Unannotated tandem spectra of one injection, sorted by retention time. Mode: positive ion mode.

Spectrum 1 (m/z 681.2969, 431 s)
[355.2235:10000]
[401.2277:3728]
[356.2253:1860]
[301.1382:1842]
[349.2170:961]
[302.1431:920]
[356.1738:837]
[402.2260:789]
[349.0567:696]
[373.2114:538]

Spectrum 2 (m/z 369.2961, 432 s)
[369.2952:10000]
[327.0757:1543]
[166.0764:989]
[233.0415:509]
[134.1062:399]
[153.0663:379]
[327.1957:374]
[107.0853:277]

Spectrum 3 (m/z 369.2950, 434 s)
[369.2961:10000]
[301.1384:2223]
[327.0744:1718]
[367.2298:1160]
[229.1032:1011]
[233.0309:953]
[131.0869:531]
[261.0816:531]
[166.0540:454]
[263.1375:454]

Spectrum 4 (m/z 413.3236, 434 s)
[413.3217:10000]
[327.0611:514]
[109.0555:436]
[104.1080:410]
[176.0850:358]
[133.1081:353]
[198.2319:348]

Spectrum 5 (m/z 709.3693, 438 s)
[431.2183:10000]
[184.0716:4614]
[432.2163:2465]
[185.0753:748]
[301.1453:699]
[186.0757:518]
[433.2306:392]
[381.2422:278]
[429.2966:274]
[375.1565:246]

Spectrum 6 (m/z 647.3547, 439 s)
[369.2034:10000]
[301.1390:5571]
[370.2054:2194]
[302.1369:792]
[367.2267:645]
[325.2617:474]
[371.2144:418]
[370.1286:345]
[369.0919:318]
[319.2467:271]

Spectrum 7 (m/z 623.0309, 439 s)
[301.1395:10000]
[623.0311:5773]
[540.0070:5635]
[477.9904:2555]
[558.0156:2252]
[349.0560:1716]
[327.0767:1648]
[393.9690:1573]
[475.9875:1191]
[455.9870:1118]

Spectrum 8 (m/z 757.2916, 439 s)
[431.2196:10000]
[184.0745:5581]
[432.2200:2081]
[433.2172:1002]
[301.1420:829]
[431.1359:735]
[198.0620:477]
[427.2425:474]
[433.1809:440]
[349.0627:416]

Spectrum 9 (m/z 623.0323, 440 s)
[301.1397:10000]
[540.0034:6798]
[623.0324:6268]
[477.9876:2286]
[558.0185:2088]
[393.9720:1801]
[455.9861:1679]
[327.0772:1259]
[349.0558:1189]
[413.9711:1144]

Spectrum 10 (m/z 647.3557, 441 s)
[369.2052:10000]
[301.1380:9521]
[370.2084:2854]
[302.1428:1458]
[371.1973:1453]
[371.2477:924]
[370.2555:884]
[369.1406:838]
[367.2125:689]
[367.1568:522]

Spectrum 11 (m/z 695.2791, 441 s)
[369.2018:10000]
[369.2424:4558]
[301.1378:3093]
[371.2120:1770]
[370.2057:1459]
[245.0818:1277]
[349.0590:1252]
[367.2208:1194]
[370.2486:1041]
[302.1445:829]

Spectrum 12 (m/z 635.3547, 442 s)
[357.2029:10000]
[301.1393:4631]
[245.0776:2130]
[358.2052:1926]
[302.1437:1047]
[246.0755:307]
[184.0780:271]
[171.0031:242]
[357.1106:204]
[301.0525:197]

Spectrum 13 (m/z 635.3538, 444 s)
[357.2008:10000]
[301.1375:4175]
[358.2034:1744]
[245.0741:976]
[302.1432:822]
[264.2695:429]
[359.2103:401]
[357.1013:252]
[305.1014:231]
[303.1483:207]

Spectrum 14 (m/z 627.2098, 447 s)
[301.1390:10000]
[302.1413:1770]
[349.0581:1544]
[303.1463:258]
[350.0622:226]
[349.0031:161]
[245.0756:148]
[342.1609:120]
[625.1829:112]
[319.1541:109]

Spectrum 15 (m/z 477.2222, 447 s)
[477.2224:10000]
[245.0751:1368]
[421.1533:762]
[159.0804:748]
[131.0865:687]
[273.1433:570]
[301.1306:264]
[273.1186:258]
[160.0825:187]
[422.1608:155]

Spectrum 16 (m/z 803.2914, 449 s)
[477.2188:10000]
[184.0736:8940]
[478.2285:2607]
[185.0698:441]
[478.1576:385]
[479.2241:282]
[478.0693:266]
[479.1908:254]
[477.0852:250]
[421.1660:248]

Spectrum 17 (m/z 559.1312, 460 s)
[559.1290:10000]
[149.0214:607]
[225.0457:449]
[204.0813:334]
[203.0621:279]
[301.0676:258]
[227.0271:224]
[287.0001:224]
[150.0241:220]
[358.0698:203]

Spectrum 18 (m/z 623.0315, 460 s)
[301.1399:10000]
[623.0331:6649]
[540.0054:6576]
[477.9885:2844]
[558.0096:1724]
[455.9919:1490]
[475.9938:1486]
[393.9668:1451]
[327.0760:1257]
[541.0087:1027]

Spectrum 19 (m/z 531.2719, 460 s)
[269.0787:10000]
[298.1185:4834]
[299.1183:2075]
[241.0483:1170]
[199.0679:1071]
[327.2364:973]
[270.0779:757]
[457.1942:726]
[301.1344:696]
[284.2509:597]

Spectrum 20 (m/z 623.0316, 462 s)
[623.0333:10000]
[301.1404:9770]
[540.0071:9643]
[477.9885:4322]
[558.0135:3349]
[327.0775:2335]
[393.9658:2238]
[455.9885:2005]
[475.9925:1888]
[415.9720:1603]

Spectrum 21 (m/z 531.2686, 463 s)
[269.0764:10000]
[298.1122:4265]
[531.2693:3479]
[299.1167:2285]
[199.0734:948]
[241.0490:852]
[270.0737:837]
[298.0637:808]
[457.2058:629]
[299.0523:576]

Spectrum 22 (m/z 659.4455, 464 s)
[301.1398:10000]
[302.1441:1953]
[349.0534:1455]
[381.3029:744]
[383.2567:725]
[184.0703:565]
[245.0781:556]
[107.9663:469]
[333.2646:430]
[379.2875:411]

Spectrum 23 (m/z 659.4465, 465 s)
[301.1427:10000]
[349.0619:3826]
[302.1405:2249]
[301.0949:1455]
[381.3013:1289]
[383.2475:1008]
[149.0283:917]
[337.1102:728]
[544.2488:710]
[333.2765:686]

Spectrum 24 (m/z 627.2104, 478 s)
[301.1385:10000]
[302.1425:1682]
[349.0588:1487]
[303.1499:278]
[350.0640:258]
[342.1661:232]
[245.0728:179]
[624.0311:139]
[319.1540:135]
[539.3224:113]

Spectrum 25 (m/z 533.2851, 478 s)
[533.2861:10000]
[245.0778:2195]
[177.0910:1011]
[477.2140:792]
[159.0825:717]
[131.0836:654]
[215.1400:577]
[531.2679:396]
[329.2043:366]
[233.1508:300]

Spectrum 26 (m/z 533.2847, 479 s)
[533.2860:10000]
[245.0778:1816]
[159.0795:712]
[477.2196:688]
[177.0900:451]
[215.1411:437]
[131.0870:374]
[478.2254:317]
[329.2067:293]
[246.0803:200]

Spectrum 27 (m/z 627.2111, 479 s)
[301.1395:10000]
[302.1417:1876]
[349.0581:1528]
[350.0634:299]
[303.1445:213]
[303.1107:147]
[319.1566:104]
[245.0758:101]

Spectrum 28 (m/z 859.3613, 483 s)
[533.2826:10000]
[534.2898:3186]
[233.1505:1948]
[289.2114:1633]
[215.1413:1260]
[245.0749:1070]
[535.2925:682]
[290.2144:409]
[234.1578:365]
[246.0812:316]

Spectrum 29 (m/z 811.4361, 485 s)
[533.2861:10000]
[184.0712:8877]
[233.1526:3892]
[534.2887:3748]
[289.2152:2488]
[245.0786:2228]
[215.1423:2212]
[234.1576:1054]
[535.2896:851]
[290.2194:700]

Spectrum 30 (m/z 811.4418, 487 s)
[184.0723:10000]
[533.2857:6812]
[534.2883:2063]
[233.1578:1439]
[289.2176:1034]
[245.0690:1002]
[487.2788:984]
[200.9514:825]
[215.1401:761]
[185.0769:705]

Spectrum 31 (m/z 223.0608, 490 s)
[209.0168:10000]
[207.0306:5835]
[191.0015:5332]
[169.0372:4458]
[208.0240:3999]
[164.9922:3083]
[132.9456:2959]

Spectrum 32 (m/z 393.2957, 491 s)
[393.2930:10000]
[149.0242:4233]
[281.1646:1282]
[150.0308:1056]
[264.2625:831]
[184.0680:703]
[116.0862:376]
[301.1447:327]
[161.0776:323]
[250.1499:318]

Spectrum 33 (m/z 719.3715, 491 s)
[393.2959:10000]
[394.2998:2612]
[184.0736:1169]
[349.0572:480]
[281.1696:405]
[395.2964:402]
[301.1361:199]
[310.9305:147]
[350.0570:135]

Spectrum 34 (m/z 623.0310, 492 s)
[540.0111:10000]
[623.0306:9571]
[301.1397:7545]
[477.9897:3833]
[558.0076:3370]
[393.9684:2470]
[455.9891:2001]
[475.9926:1813]
[415.9645:1625]
[331.9482:1620]

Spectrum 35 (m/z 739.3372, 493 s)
[413.2637:10000]
[414.2661:2695]
[301.1400:1542]
[349.0569:1037]
[189.0172:583]
[415.2671:468]
[302.1461:372]
[171.0000:250]
[200.9548:148]
[454.3018:126]

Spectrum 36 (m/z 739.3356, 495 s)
[413.2653:10000]
[414.2636:2467]
[301.1369:2316]
[349.0606:967]
[189.0154:679]
[302.1416:591]
[200.9494:376]
[415.2680:278]
[184.0717:264]
[454.2854:233]

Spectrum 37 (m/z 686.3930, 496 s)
[349.0572:10000]
[360.3185:2063]
[350.0573:1981]
[361.3184:367]
[367.0701:332]
[390.0875:269]
[226.9467:262]
[158.9647:191]
[301.1297:189]
[348.9456:140]

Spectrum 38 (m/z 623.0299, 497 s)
[540.0059:10000]
[301.1369:9086]
[623.0265:6337]
[477.9973:2285]
[475.9961:2252]
[455.9851:2202]
[558.0076:2129]
[393.9668:1943]
[413.9739:1699]
[477.9598:1296]

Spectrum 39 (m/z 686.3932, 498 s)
[349.0587:10000]
[350.0616:2075]
[360.3211:1654]
[367.0696:735]
[226.9524:561]
[184.0751:515]
[301.1292:497]
[390.0833:474]
[413.2759:448]
[350.0101:435]

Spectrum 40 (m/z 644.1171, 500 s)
[301.1411:10000]
[641.1876:6486]
[185.8925:6394]
[226.9531:5089]
[244.9784:5000]
[423.2777:4819]
[590.3015:3874]
[177.0850:3603]
[303.0719:3557]
[145.0823:3514]

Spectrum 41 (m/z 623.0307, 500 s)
[301.1369:10000]
[623.0237:8679]
[539.9947:8638]
[605.1011:5016]
[477.9858:4483]
[393.9726:4057]
[606.0995:3435]
[558.0278:2486]
[331.9565:2344]
[475.9913:2293]

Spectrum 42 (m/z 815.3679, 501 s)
[489.2935:10000]
[184.0724:3965]
[490.2992:3071]
[491.3036:526]
[487.2776:267]
[185.0733:244]
[200.9524:182]
[336.9278:158]
[349.0560:138]
[489.1249:135]

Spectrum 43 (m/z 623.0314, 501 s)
[540.0048:10000]
[301.1400:8992]
[623.0334:7224]
[558.0177:3202]
[477.9940:2933]
[393.9653:2506]
[475.9942:2001]
[539.9367:1774]
[455.9837:1746]
[331.9575:1591]

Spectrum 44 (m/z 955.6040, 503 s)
[489.2959:10000]
[490.2935:3433]
[226.9451:1196]
[200.9531:1024]
[301.1337:1010]
[487.2682:725]
[488.2596:574]
[630.0419:497]
[412.9103:479]
[490.2332:471]

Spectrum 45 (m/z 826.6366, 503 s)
[489.2927:10000]
[184.0729:3027]
[490.2947:2888]
[226.9537:2341]
[352.8940:1101]
[216.9189:1029]
[200.9565:930]
[641.6052:814]
[216.9418:775]
[640.5822:709]

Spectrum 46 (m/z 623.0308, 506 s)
[301.1350:10000]
[623.0343:9695]
[540.0063:9474]
[558.0165:4752]
[477.9924:4661]
[393.9780:2496]
[541.0139:2357]
[475.9915:2113]
[349.0535:1669]
[331.9480:1556]

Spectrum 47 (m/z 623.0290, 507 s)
[540.0040:10000]
[301.1371:7513]
[623.0261:7312]
[477.9869:3779]
[558.0256:3282]
[349.0583:2500]
[393.9762:2396]
[475.9957:2094]
[301.0940:1706]
[455.9844:1621]

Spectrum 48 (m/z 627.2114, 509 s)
[301.1391:10000]
[349.0559:1847]
[302.1425:1562]
[350.0725:244]
[216.9272:180]
[625.2324:174]
[226.9539:167]
[305.1001:165]
[319.1461:163]
[301.0392:141]

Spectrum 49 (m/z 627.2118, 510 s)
[301.1402:10000]
[302.1418:2284]
[349.0638:1967]
[350.0580:352]
[625.1979:274]
[226.9520:214]
[158.9678:195]
[299.0581:135]
[303.1483:126]
[245.0683:125]

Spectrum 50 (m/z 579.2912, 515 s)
[301.1388:10000]
[302.1402:1998]
[301.0630:411]
[303.1463:246]
[254.2892:222]
[564.5292:207]
[245.0773:190]
[282.2698:150]
[518.5307:146]
[299.0699:139]

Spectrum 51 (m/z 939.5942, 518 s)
[939.5981:10000]
[226.9507:274]
[937.5860:236]
[661.4159:158]
[301.1404:157]
[200.9509:125]
[662.4147:61]
[219.1738:59]
[336.9224:58]
[472.9018:57]

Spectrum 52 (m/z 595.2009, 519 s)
[595.2006:10000]
[184.8911:1095]
[200.9532:881]
[245.0767:815]
[315.1589:662]
[593.1488:662]
[593.1819:612]
[316.1235:482]
[299.0488:471]
[252.8744:459]

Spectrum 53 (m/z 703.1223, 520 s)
[703.1223:10000]
[184.0726:5874]
[226.9513:2932]
[264.2684:2488]
[265.2708:1010]
[701.1965:762]
[264.2285:646]
[362.9219:420]
[226.9100:411]
[355.0707:373]

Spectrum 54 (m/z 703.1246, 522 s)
[184.0724:10000]
[226.9516:4678]
[264.2643:2520]
[701.1867:1761]
[158.9638:1410]
[362.8611:662]
[185.0746:634]
[633.2216:612]
[245.0814:600]
[301.1423:561]

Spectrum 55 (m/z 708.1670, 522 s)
[708.1620:10000]
[200.9518:8208]
[184.0746:6320]
[705.1169:4725]
[232.9146:3206]
[226.9503:2700]
[226.9292:2301]
[245.0762:1979]
[216.9180:1857]
[705.3709:1857]

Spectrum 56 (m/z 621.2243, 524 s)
[540.0026:10000]
[477.9879:6836]
[558.0157:5718]
[455.9859:3508]
[393.9744:2310]
[415.9679:2202]
[475.9948:2141]
[413.9801:2087]
[619.2336:1481]
[158.9675:1450]

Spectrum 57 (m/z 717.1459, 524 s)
[441.2950:10000]
[184.0641:4884]
[301.1477:4225]
[200.9511:4020]
[310.9336:3616]
[216.9297:3448]
[226.9541:3227]
[715.1813:2130]
[715.1472:2096]
[378.9297:2027]

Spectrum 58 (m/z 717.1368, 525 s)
[717.1377:10000]
[200.9509:2222]
[184.0741:2206]
[441.2989:1831]
[350.0565:1687]
[242.9442:1255]
[301.1259:1231]
[378.9051:1023]
[310.9384:1015]
[715.1643:967]

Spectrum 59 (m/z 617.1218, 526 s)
[617.1237:10000]
[216.9224:1666]
[226.9530:787]
[615.3813:740]
[158.9636:575]
[184.8827:575]
[615.2433:532]
[300.0445:511]
[477.9715:495]
[169.0770:458]

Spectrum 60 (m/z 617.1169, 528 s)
[617.1215:10000]
[299.0509:1490]
[216.9187:1144]
[226.9515:1027]
[204.1375:867]
[245.0624:770]
[614.1611:603]
[174.9517:583]
[292.9291:583]
[244.9796:576]

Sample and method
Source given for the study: animalia
Mass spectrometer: maXis
Preparation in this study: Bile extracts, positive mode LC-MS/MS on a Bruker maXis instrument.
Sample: material: bile; method: positive mode LC-MS/MS, maXis
Title: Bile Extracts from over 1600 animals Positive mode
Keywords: Bile Acids, Animals, Bile Salts
Accession: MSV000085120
